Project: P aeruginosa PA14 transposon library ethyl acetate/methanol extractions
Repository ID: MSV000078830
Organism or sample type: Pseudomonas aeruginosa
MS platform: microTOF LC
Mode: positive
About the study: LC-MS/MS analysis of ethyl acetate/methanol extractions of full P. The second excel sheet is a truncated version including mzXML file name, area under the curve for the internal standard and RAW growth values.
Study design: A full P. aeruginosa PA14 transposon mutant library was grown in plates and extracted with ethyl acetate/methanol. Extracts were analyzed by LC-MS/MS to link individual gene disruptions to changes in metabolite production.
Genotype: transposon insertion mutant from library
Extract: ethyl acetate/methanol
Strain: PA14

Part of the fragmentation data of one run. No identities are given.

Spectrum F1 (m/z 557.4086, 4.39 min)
159.072 | 7,
202.088 | 5,
226.134 | 5,
233.127 | 6,
270.188 | 100,
271.199 | 6,
272.204 | 72,
273.206 | 17,
284.201 | 6,
286.009 | 4,
286.186 | 84,
287.186 | 9,
288.203 | 54,
289.202 | 5,
297.132 | 5,
353.268 | 6,
395.722 | 8,
513.730 | 6

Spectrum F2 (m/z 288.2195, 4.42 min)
146.067 | 11,
147.069 | 7,
156.084 | 8,
158.064 | 10,
159.073 | 100,
160.075 | 10,
162.059 | 26,
172.078 | 27,
175.067 | 41,
183.073 | 17,
184.080 | 37,
185.086 | 12,
186.091 | 23,
188.074 | 15,
198.097 | 45,
199.101 | 7,
212.112 | 6,
286.186 | 78

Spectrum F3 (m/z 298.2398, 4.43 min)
132.053 | 6,
144.086 | 5,
158.065 | 11,
159.070 | 100,
160.074 | 7,
172.080 | 69,
173.085 | 17,
174.089 | 7,
185.091 | 8,
186.087 | 5,
196.072 | 7,
197.081 | 5,
198.097 | 10,
199.104 | 6,
200.105 | 8,
212.117 | 8,
214.124 | 5,
296.209 | 28

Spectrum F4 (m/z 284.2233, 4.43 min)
146.064 | 14,
158.066 | 10,
159.071 | 77,
160.077 | 17,
162.060 | 14,
172.078 | 19,
173.084 | 11,
174.058 | 15,
175.065 | 24,
183.073 | 24,
184.079 | 100,
185.088 | 12,
188.078 | 10,
198.096 | 82,
199.100 | 21,
212.112 | 11,
226.127 | 13,
240.146 | 16

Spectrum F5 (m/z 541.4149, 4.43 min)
270.191 | 100,
271.194 | 17,
272.205 | 37,
273.211 | 6

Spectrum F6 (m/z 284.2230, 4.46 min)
156.076 | 9,
158.063 | 11,
159.072 | 100,
160.079 | 18,
162.059 | 9,
172.081 | 37,
173.080 | 9,
174.063 | 9,
175.063 | 34,
176.073 | 7,
183.078 | 10,
184.081 | 39,
186.062 | 28,
188.082 | 8,
198.096 | 51,
199.103 | 11,
200.109 | 8,
226.124 | 10

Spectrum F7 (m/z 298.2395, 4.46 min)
105.038 | 6,
159.073 | 100,
160.072 | 19,
172.080 | 58,
173.086 | 12,
183.075 | 7,
186.094 | 12,
196.068 | 5,
197.088 | 5,
198.094 | 5,
200.118 | 5,
205.081 | 5,
210.095 | 5,
211.097 | 5,
212.114 | 5,
254.156 | 5,
282.131 | 5,
296.209 | 17

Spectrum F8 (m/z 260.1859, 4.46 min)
121.049 | 12,
130.068 | 7,
146.068 | 25,
147.070 | 16,
148.077 | 8,
158.067 | 7,
162.051 | 7,
168.078 | 7,
174.056 | 12,
175.068 | 100,
176.073 | 24,
186.053 | 31,
188.072 | 30,
189.076 | 28,
200.073 | 9,
203.086 | 7,
228.103 | 7,
258.150 | 19

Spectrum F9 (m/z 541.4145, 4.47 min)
270.191 | 88,
271.193 | 13,
272.206 | 100,
273.208 | 13

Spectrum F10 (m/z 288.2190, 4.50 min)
146.064 | 11,
147.074 | 15,
158.064 | 11,
159.072 | 75,
162.060 | 22,
163.060 | 6,
172.079 | 19,
173.085 | 8,
175.066 | 100,
176.072 | 14,
184.081 | 5,
186.088 | 11,
188.074 | 18,
189.079 | 6,
200.106 | 6,
202.088 | 5,
270.191 | 5,
286.187 | 43

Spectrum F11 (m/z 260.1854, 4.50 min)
94.046 | 12,
121.063 | 9,
133.058 | 9,
134.060 | 9,
146.065 | 32,
147.070 | 38,
159.068 | 13,
174.053 | 12,
175.066 | 100,
176.074 | 23,
177.067 | 13,
186.059 | 37,
187.064 | 12,
188.075 | 39,
189.091 | 6,
199.037 | 8,
200.108 | 9,
258.154 | 39

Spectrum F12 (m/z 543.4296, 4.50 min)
270.192 | 28,
271.193 | 10,
272.205 | 100,
273.204 | 12

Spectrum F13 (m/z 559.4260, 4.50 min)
160.069 | 5,
186.098 | 5,
270.188 | 27,
271.197 | 9,
272.203 | 100,
273.209 | 19,
274.184 | 5,
288.203 | 18,
289.208 | 5,
337.115 | 4,
358.136 | 4,
406.175 | 5

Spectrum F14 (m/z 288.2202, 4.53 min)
130.070 | 6,
144.048 | 5,
146.064 | 9,
147.072 | 11,
158.064 | 12,
159.072 | 100,
160.075 | 15,
162.059 | 24,
172.080 | 23,
175.068 | 90,
176.071 | 11,
186.090 | 29,
188.075 | 24,
189.081 | 5,
200.105 | 7,
202.088 | 5,
270.191 | 9,
286.188 | 23

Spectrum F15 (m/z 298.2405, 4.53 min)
145.054 | 5,
158.062 | 8,
159.071 | 100,
160.077 | 10,
172.080 | 64,
173.084 | 17,
183.069 | 7,
184.079 | 16,
185.085 | 8,
186.096 | 6,
198.095 | 14,
199.098 | 7,
200.108 | 7,
210.091 | 6,
212.113 | 5,
296.203 | 20

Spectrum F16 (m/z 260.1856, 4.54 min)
118.072 | 4,
120.082 | 7,
146.064 | 22,
147.070 | 11,
148.076 | 8,
158.059 | 6,
175.066 | 100,
176.069 | 18,
186.057 | 22,
188.078 | 25,
189.083 | 17,
201.074 | 8,
202.091 | 8,
215.132 | 5,
258.154 | 13

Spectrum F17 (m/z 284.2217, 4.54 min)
132.045 | 5,
133.058 | 5,
146.064 | 28,
147.070 | 18,
159.072 | 24,
172.082 | 9,
174.059 | 21,
175.065 | 100,
176.073 | 10,
184.080 | 16,
185.088 | 10,
186.060 | 50,
188.072 | 27,
189.081 | 8,
198.096 | 8,
202.090 | 7,
214.093 | 6,
216.105 | 12

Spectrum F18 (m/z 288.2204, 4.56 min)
144.048 | 5,
146.064 | 11,
147.071 | 11,
158.063 | 9,
159.072 | 100,
160.076 | 12,
162.058 | 24,
172.079 | 27,
174.060 | 4,
175.067 | 80,
176.072 | 10,
186.091 | 29,
187.094 | 5,
188.073 | 18,
270.190 | 7,
286.189 | 22

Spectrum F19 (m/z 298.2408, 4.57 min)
159.072 | 95,
160.078 | 12,
172.079 | 100,
173.086 | 18,
183.067 | 7,
184.079 | 8,
185.088 | 7,
186.094 | 9,
198.096 | 7,
210.095 | 6,
296.206 | 18

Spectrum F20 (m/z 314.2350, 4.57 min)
145.051 | 7,
159.072 | 100,
162.066 | 10,
165.124 | 7,
172.081 | 21,
174.060 | 12,
175.065 | 14,
176.074 | 13,
184.079 | 40,
185.085 | 17,
186.082 | 7,
196.082 | 14,
198.098 | 9,
225.112 | 7,
226.128 | 10,
284.211 | 6,
295.201 | 7,
297.209 | 8

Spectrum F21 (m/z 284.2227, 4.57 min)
146.064 | 20,
147.073 | 14,
159.072 | 45,
160.071 | 10,
162.061 | 9,
172.083 | 18,
174.060 | 27,
175.067 | 100,
176.075 | 15,
184.080 | 21,
185.083 | 16,
186.060 | 89,
188.075 | 33,
189.080 | 7,
198.098 | 14,
200.073 | 16,
201.085 | 7,
202.093 | 8

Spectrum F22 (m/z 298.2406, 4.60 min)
158.066 | 5,
159.071 | 84,
160.077 | 12,
172.079 | 100,
173.085 | 19,
184.081 | 7,
185.089 | 4,
186.094 | 10,
197.087 | 4,
198.093 | 12,
199.103 | 4,
200.107 | 6,
210.093 | 5,
211.096 | 5,
296.205 | 22

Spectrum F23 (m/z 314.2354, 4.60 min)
144.046 | 14,
158.063 | 29,
159.071 | 100,
160.078 | 25,
162.060 | 24,
172.079 | 46,
174.060 | 12,
175.065 | 30,
184.078 | 33,
186.090 | 14,
196.079 | 11,
198.097 | 33,
202.092 | 12,
210.093 | 10,
212.113 | 15,
216.112 | 12,
296.204 | 11,
312.193 | 14

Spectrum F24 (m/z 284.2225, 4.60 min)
132.045 | 6,
146.065 | 12,
158.067 | 6,
159.072 | 31,
160.077 | 7,
168.082 | 5,
172.076 | 18,
174.060 | 21,
175.068 | 81,
176.073 | 6,
184.079 | 44,
185.088 | 19,
186.060 | 100,
188.073 | 16,
200.072 | 9,
201.083 | 15,
202.092 | 11,
252.927 | 6

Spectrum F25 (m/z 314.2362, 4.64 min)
158.061 | 38,
159.073 | 100,
160.079 | 12,
162.061 | 21,
172.078 | 47,
174.055 | 10,
175.066 | 41,
176.073 | 13,
184.080 | 40,
186.089 | 13,
188.074 | 25,
198.096 | 12,
199.102 | 10,
200.107 | 9,
212.108 | 13,
216.109 | 22,
230.122 | 17,
296.205 | 13

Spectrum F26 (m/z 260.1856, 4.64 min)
130.985 | 12,
134.067 | 17,
145.944 | 12,
146.067 | 12,
147.070 | 54,
159.071 | 9,
172.077 | 9,
174.064 | 11,
175.070 | 100,
176.076 | 25,
186.059 | 23,
187.055 | 12,
188.075 | 41,
189.078 | 16,
202.097 | 10,
229.144 | 9,
258.150 | 33,
258.308 | 9

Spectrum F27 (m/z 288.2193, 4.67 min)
146.065 | 14,
147.072 | 14,
159.073 | 6,
172.080 | 5,
175.067 | 100,
176.070 | 12,
186.059 | 40,
187.061 | 7,
188.075 | 27,
189.079 | 6,
202.090 | 4,
286.189 | 52

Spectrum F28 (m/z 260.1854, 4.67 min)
92.067 | 15,
105.038 | 11,
146.065 | 38,
147.072 | 33,
160.069 | 13,
175.068 | 100,
176.070 | 26,
186.057 | 33,
188.070 | 25,
189.083 | 28,
201.111 | 11,
202.086 | 35,
258.158 | 24

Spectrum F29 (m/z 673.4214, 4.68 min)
169.055 | 16,
211.135 | 26,
258.144 | 14,
288.190 | 13,
315.105 | 97,
316.118 | 27,
333.124 | 16,
347.172 | 12,
349.206 | 13,
381.271 | 100,
382.272 | 28,
383.280 | 14,
385.179 | 15,
503.243 | 52,
527.320 | 47,
528.339 | 17,
543.372 | 12,
591.387 | 15

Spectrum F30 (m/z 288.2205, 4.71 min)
146.064 | 8,
147.071 | 16,
175.067 | 100,
176.071 | 14,
186.060 | 24,
187.061 | 4,
188.074 | 26,
189.081 | 6,
286.188 | 26

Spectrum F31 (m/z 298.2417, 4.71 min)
158.062 | 5,
159.072 | 100,
160.077 | 19,
172.080 | 92,
173.086 | 23,
174.088 | 5,
184.080 | 10,
185.086 | 5,
186.094 | 8,
198.095 | 11,
200.109 | 5,
296.208 | 7

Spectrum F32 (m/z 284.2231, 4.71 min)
146.062 | 14,
147.071 | 11,
159.069 | 11,
172.081 | 7,
174.060 | 7,
175.068 | 48,
184.078 | 23,
185.086 | 9,
186.059 | 100,
187.062 | 8,
188.075 | 22,
200.073 | 10,
201.082 | 11,
202.092 | 11

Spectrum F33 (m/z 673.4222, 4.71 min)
169.052 | 29,
211.137 | 56,
263.249 | 12,
288.186 | 17,
315.113 | 51,
333.130 | 14,
358.196 | 16,
377.994 | 12,
381.264 | 100,
382.261 | 45,
399.203 | 15,
419.253 | 14,
503.244 | 50,
504.262 | 11,
525.308 | 12,
527.318 | 31,
528.321 | 11,
634.205 | 12

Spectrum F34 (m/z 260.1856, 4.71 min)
90.981 | 9,
118.072 | 10,
130.934 | 11,
146.065 | 16,
147.067 | 19,
158.059 | 14,
160.069 | 10,
161.062 | 9,
175.068 | 100,
176.071 | 27,
186.058 | 19,
188.075 | 28,
189.083 | 11,
196.009 | 16,
198.094 | 10,
200.099 | 10,
202.088 | 12,
258.158 | 10

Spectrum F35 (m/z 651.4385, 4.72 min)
81.077 | 6,
109.100 | 5,
129.059 | 4,
135.123 | 20,
153.061 | 5,
153.132 | 82,
154.134 | 15,
171.144 | 100,
172.145 | 8,
189.157 | 10,
221.082 | 5,
258.103 | 5,
328.186 | 4,
333.985 | 4,
341.273 | 6

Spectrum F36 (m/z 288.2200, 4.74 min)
146.065 | 13,
147.072 | 16,
159.070 | 4,
174.059 | 5,
175.067 | 100,
176.072 | 11,
186.059 | 49,
187.062 | 9,
188.074 | 26,
189.080 | 6,
200.077 | 5,
202.091 | 7,
286.187 | 53

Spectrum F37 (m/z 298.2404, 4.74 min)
145.055 | 5,
158.063 | 5,
159.072 | 88,
160.076 | 26,
172.080 | 60,
173.085 | 10,
183.073 | 15,
184.079 | 26,
185.087 | 7,
196.080 | 12,
197.084 | 8,
198.096 | 16,
210.094 | 34,
211.100 | 10,
212.113 | 12,
224.110 | 11,
225.114 | 5,
296.205 | 100

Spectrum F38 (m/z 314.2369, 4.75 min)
146.061 | 9,
158.064 | 21,
159.070 | 100,
160.075 | 13,
162.055 | 11,
172.078 | 62,
173.083 | 13,
174.057 | 23,
175.066 | 54,
176.076 | 13,
184.082 | 15,
186.097 | 11,
188.075 | 21,
198.096 | 10,
202.089 | 13,
212.106 | 12,
216.106 | 9,
296.204 | 11

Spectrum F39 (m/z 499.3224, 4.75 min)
169.050 | 15,
183.101 | 100,
211.130 | 27,
247.201 | 18,
265.248 | 22,
288.217 | 16,
311.137 | 21,
329.158 | 88,
335.127 | 16,
353.231 | 22,
355.282 | 17,
357.195 | 19,
404.173 | 12,
419.188 | 14,
437.231 | 14

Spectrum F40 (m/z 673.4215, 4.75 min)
211.136 | 26,
263.062 | 8,
288.204 | 11,
315.107 | 78,
316.100 | 9,
333.115 | 19,
334.124 | 7,
357.189 | 18,
381.265 | 100,
382.267 | 30,
383.267 | 10,
383.429 | 7,
503.246 | 34,
504.243 | 14,
527.322 | 40,
528.326 | 12,
615.752 | 7,
621.634 | 8

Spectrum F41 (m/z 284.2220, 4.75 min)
146.065 | 15,
147.071 | 6,
159.071 | 21,
172.078 | 11,
174.060 | 11,
175.066 | 37,
176.072 | 7,
184.080 | 17,
185.088 | 8,
186.059 | 100,
188.073 | 17,
189.082 | 4,
198.093 | 5,
200.074 | 8,
202.091 | 11

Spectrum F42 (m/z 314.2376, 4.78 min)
146.062 | 14,
158.063 | 23,
159.071 | 100,
160.077 | 15,
162.058 | 18,
172.080 | 63,
174.057 | 19,
175.065 | 48,
176.073 | 15,
184.081 | 20,
185.084 | 11,
186.094 | 16,
188.073 | 23,
198.093 | 17,
202.090 | 12,
212.108 | 13,
296.205 | 9,
312.235 | 9

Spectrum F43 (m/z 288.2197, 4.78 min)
146.064 | 10,
147.070 | 12,
159.071 | 6,
174.058 | 6,
175.068 | 87,
176.074 | 9,
186.060 | 78,
187.062 | 11,
188.076 | 27,
189.081 | 5,
200.073 | 5,
202.094 | 7,
286.188 | 100

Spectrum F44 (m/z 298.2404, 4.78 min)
95.088 | 7,
145.059 | 9,
158.064 | 7,
159.072 | 93,
160.074 | 18,
172.081 | 100,
173.081 | 23,
177.074 | 8,
184.085 | 8,
185.086 | 11,
186.099 | 10,
196.076 | 10,
198.097 | 14,
210.095 | 13,
211.102 | 7,
212.112 | 11,
226.129 | 7,
296.203 | 60

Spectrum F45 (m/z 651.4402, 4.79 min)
83.054 | 4,
97.068 | 6,
107.091 | 4,
111.048 | 4,
115.079 | 5,
129.058 | 7,
135.120 | 22,
153.059 | 14,
153.132 | 100,
154.135 | 10,
171.144 | 65,
189.149 | 12,
221.087 | 5,
239.099 | 7,
257.105 | 6,
293.130 | 4,
294.129 | 6

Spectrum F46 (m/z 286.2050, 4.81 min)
146.065 | 17,
147.071 | 8,
174.060 | 10,
175.068 | 60,
176.073 | 7,
186.060 | 100,
187.062 | 13,
188.074 | 25,
189.081 | 7,
200.074 | 13,
201.080 | 5,
202.092 | 6,
214.089 | 5

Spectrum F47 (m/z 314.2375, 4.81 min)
146.065 | 30,
158.065 | 26,
159.070 | 82,
160.076 | 34,
162.061 | 25,
172.077 | 45,
174.058 | 27,
175.068 | 100,
176.071 | 12,
184.081 | 16,
185.088 | 24,
188.075 | 53,
189.082 | 20,
198.093 | 16,
202.093 | 12,
212.110 | 16,
230.121 | 15,
312.234 | 45

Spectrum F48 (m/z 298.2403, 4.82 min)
158.068 | 7,
159.073 | 100,
160.072 | 9,
168.084 | 7,
172.080 | 52,
173.083 | 12,
177.045 | 7,
180.086 | 5,
183.072 | 6,
184.076 | 31,
185.087 | 11,
186.098 | 5,
198.099 | 12,
199.094 | 6,
200.108 | 13,
210.095 | 24,
211.099 | 9,
296.204 | 23

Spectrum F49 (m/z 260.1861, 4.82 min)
146.064 | 15,
147.070 | 12,
148.077 | 10,
162.059 | 8,
174.064 | 16,
175.066 | 100,
176.067 | 24,
186.072 | 27,
188.077 | 23,
189.075 | 10,
216.143 | 14,
257.316 | 7,
258.161 | 17

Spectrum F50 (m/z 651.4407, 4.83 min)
111.055 | 5,
135.120 | 15,
147.072 | 6,
153.058 | 6,
153.133 | 61,
154.133 | 17,
171.142 | 100,
172.148 | 8,
189.148 | 6,
239.097 | 6,
275.119 | 8

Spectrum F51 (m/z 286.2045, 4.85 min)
146.063 | 10,
147.071 | 7,
174.059 | 8,
175.066 | 51,
176.072 | 5,
186.059 | 100,
187.063 | 18,
188.074 | 19,
189.079 | 5,
200.075 | 13,
201.083 | 5,
202.090 | 10

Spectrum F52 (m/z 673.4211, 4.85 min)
86.035 | 5,
211.138 | 23,
275.129 | 6,
286.188 | 9,
296.792 | 6,
315.110 | 64,
316.116 | 13,
333.115 | 10,
381.266 | 100,
382.264 | 28,
385.217 | 6,
485.240 | 8,
503.246 | 32,
504.259 | 11,
527.321 | 43,
528.331 | 17,
644.100 | 8,
646.935 | 6

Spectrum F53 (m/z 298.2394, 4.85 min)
130.071 | 5,
143.078 | 6,
154.078 | 7,
159.071 | 100,
160.075 | 5,
172.077 | 57,
175.060 | 11,
183.075 | 26,
184.080 | 51,
185.086 | 27,
186.093 | 16,
196.078 | 11,
198.092 | 15,
210.091 | 16,
211.094 | 17,
212.112 | 14,
213.108 | 6,
296.202 | 28

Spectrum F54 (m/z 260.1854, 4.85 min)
130.068 | 18,
146.064 | 20,
147.074 | 15,
161.095 | 13,
172.077 | 14,
175.069 | 100,
176.074 | 29,
186.057 | 22,
188.073 | 54,
189.083 | 35,
258.144 | 28

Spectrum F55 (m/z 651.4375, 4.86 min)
111.044 | 5,
111.119 | 5,
129.057 | 5,
135.122 | 20,
153.060 | 7,
153.131 | 100,
154.133 | 11,
171.069 | 8,
171.143 | 76,
172.146 | 6,
189.153 | 13,
213.081 | 5,
239.097 | 11,
275.114 | 4

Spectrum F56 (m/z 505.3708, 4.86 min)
69.075 | 7,
83.091 | 5,
95.088 | 4,
109.067 | 5,
111.127 | 6,
115.092 | 5,
135.123 | 31,
136.122 | 12,
153.132 | 100,
154.132 | 6,
171.140 | 77,
193.146 | 6,
250.177 | 7,
296.210 | 7,
302.042 | 5,
309.117 | 6,
323.113 | 6,
419.202 | 5

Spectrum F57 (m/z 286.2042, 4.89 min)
146.062 | 12,
147.070 | 9,
174.059 | 8,
175.066 | 64,
176.070 | 6,
184.083 | 4,
186.059 | 100,
187.063 | 12,
188.073 | 16,
189.084 | 6,
200.076 | 11,
202.088 | 7

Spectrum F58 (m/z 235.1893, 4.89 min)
95.050 | 6,
102.048 | 8,
103.061 | 9,
136.052 | 8,
147.085 | 5,
161.135 | 7,
178.907 | 6,
179.110 | 100,
180.116 | 12,
189.092 | 5,
204.123 | 6

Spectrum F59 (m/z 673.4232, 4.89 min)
189.013 | 4,
211.133 | 20,
315.107 | 68,
316.110 | 11,
317.128 | 6,
333.119 | 16,
381.264 | 100,
382.271 | 21,
503.247 | 36,
504.257 | 12,
527.322 | 34,
528.315 | 7,
529.317 | 4,
644.601 | 4

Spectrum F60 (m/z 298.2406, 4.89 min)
130.075 | 5,
158.061 | 5,
159.071 | 76,
160.076 | 12,
168.085 | 20,
172.080 | 46,
173.083 | 12,
184.080 | 100,
185.087 | 43,
186.096 | 19,
198.093 | 12,
199.104 | 4,
210.095 | 16,
211.098 | 5,
296.208 | 16

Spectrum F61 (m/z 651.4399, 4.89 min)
85.030 | 5,
97.068 | 5,
107.092 | 6,
111.121 | 8,
135.122 | 22,
136.126 | 5,
153.055 | 6,
153.132 | 81,
154.137 | 14,
171.143 | 100,
172.149 | 6,
189.157 | 7,
239.098 | 12,
257.109 | 6,
275.115 | 6

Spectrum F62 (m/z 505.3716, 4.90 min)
69.075 | 5,
81.071 | 8,
97.062 | 6,
107.092 | 8,
135.122 | 34,
153.131 | 100,
155.132 | 6,
171.141 | 37,
172.161 | 5,
175.083 | 5,
181.165 | 6,
263.125 | 7,
271.172 | 15,
275.160 | 7,
277.182 | 7,
289.186 | 7,
297.703 | 8,
300.249 | 6

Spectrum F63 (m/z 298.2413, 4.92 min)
130.068 | 5,
158.065 | 7,
159.072 | 100,
160.078 | 12,
168.085 | 13,
172.081 | 49,
173.086 | 15,
184.081 | 87,
185.086 | 48,
186.093 | 16,
198.097 | 13,
199.104 | 5

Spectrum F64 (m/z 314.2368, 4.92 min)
146.063 | 32,
147.071 | 9,
159.072 | 33,
162.064 | 7,
172.080 | 16,
173.079 | 7,
174.056 | 14,
175.067 | 100,
176.075 | 13,
184.075 | 6,
186.066 | 18,
188.074 | 51,
202.090 | 16,
203.090 | 7,
214.120 | 7,
227.102 | 7,
228.130 | 8,
312.235 | 62

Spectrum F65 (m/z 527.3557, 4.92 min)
169.063 | 8,
169.138 | 8,
185.090 | 14,
207.049 | 10,
211.135 | 66,
213.769 | 15,
235.175 | 10,
236.173 | 12,
251.146 | 11,
277.163 | 8,
284.168 | 8,
293.168 | 9,
339.189 | 10,
355.223 | 9,
357.191 | 62,
358.191 | 10,
381.262 | 100,
382.263 | 9

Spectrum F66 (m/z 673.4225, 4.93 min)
169.046 | 10,
211.133 | 31,
212.123 | 9,
239.101 | 9,
245.132 | 16,
273.145 | 12,
300.194 | 9,
315.109 | 100,
333.135 | 13,
381.268 | 100,
382.266 | 20,
383.267 | 14,
385.192 | 10,
491.013 | 14,
495.984 | 10,
503.239 | 18,
527.326 | 32,
529.304 | 10

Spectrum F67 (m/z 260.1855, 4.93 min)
146.065 | 66,
147.072 | 67,
159.071 | 24,
174.055 | 24,
175.065 | 100,
176.068 | 22,
186.057 | 29,
187.073 | 18,
187.134 | 31,
188.074 | 45,
188.217 | 24,
189.074 | 25,
190.084 | 18

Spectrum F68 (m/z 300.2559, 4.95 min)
159.072 | 56,
160.076 | 7,
168.085 | 8,
172.080 | 37,
173.085 | 7,
184.080 | 43,
185.085 | 22,
186.094 | 11,
298.221 | 100

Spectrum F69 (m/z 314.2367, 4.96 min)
146.066 | 16,
147.071 | 11,
159.073 | 45,
160.076 | 11,
162.060 | 7,
172.080 | 25,
174.059 | 19,
175.067 | 100,
176.071 | 14,
184.081 | 7,
186.086 | 7,
188.075 | 58,
189.085 | 11,
198.095 | 22,
199.098 | 7,
200.106 | 5,
202.092 | 10,
312.237 | 87

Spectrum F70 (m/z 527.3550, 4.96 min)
99.851 | 7,
169.050 | 20,
187.064 | 26,
193.128 | 8,
211.136 | 66,
212.136 | 12,
269.146 | 10,
293.113 | 9,
300.265 | 8,
329.165 | 16,
339.165 | 7,
357.192 | 100,
358.192 | 24,
381.269 | 82,
382.265 | 14,
419.175 | 12,
473.766 | 11,
523.352 | 9

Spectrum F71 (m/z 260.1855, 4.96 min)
146.067 | 19,
147.073 | 26,
158.067 | 8,
159.064 | 12,
161.066 | 13,
162.059 | 10,
163.067 | 9,
174.064 | 14,
175.069 | 100,
184.086 | 8,
185.064 | 17,
185.967 | 9,
186.057 | 24,
187.055 | 16,
188.075 | 30,
202.088 | 10

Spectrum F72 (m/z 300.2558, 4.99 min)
159.072 | 49,
160.077 | 9,
172.079 | 30,
173.085 | 6,
184.079 | 43,
185.087 | 22,
186.092 | 8,
198.096 | 7,
298.221 | 100

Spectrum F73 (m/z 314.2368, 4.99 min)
146.063 | 24,
147.070 | 9,
158.064 | 7,
159.072 | 83,
160.074 | 15,
162.059 | 11,
172.079 | 23,
174.058 | 13,
175.067 | 100,
176.074 | 10,
184.080 | 20,
186.093 | 22,
188.074 | 39,
189.083 | 10,
198.095 | 30,
199.096 | 11,
202.087 | 9,
312.238 | 78

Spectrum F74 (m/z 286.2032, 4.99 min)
146.066 | 8,
147.071 | 11,
174.065 | 6,
175.068 | 68,
176.074 | 6,
186.059 | 100,
187.065 | 12,
188.072 | 29,
189.080 | 10,
200.073 | 11,
201.079 | 6,
202.091 | 16,
214.095 | 7
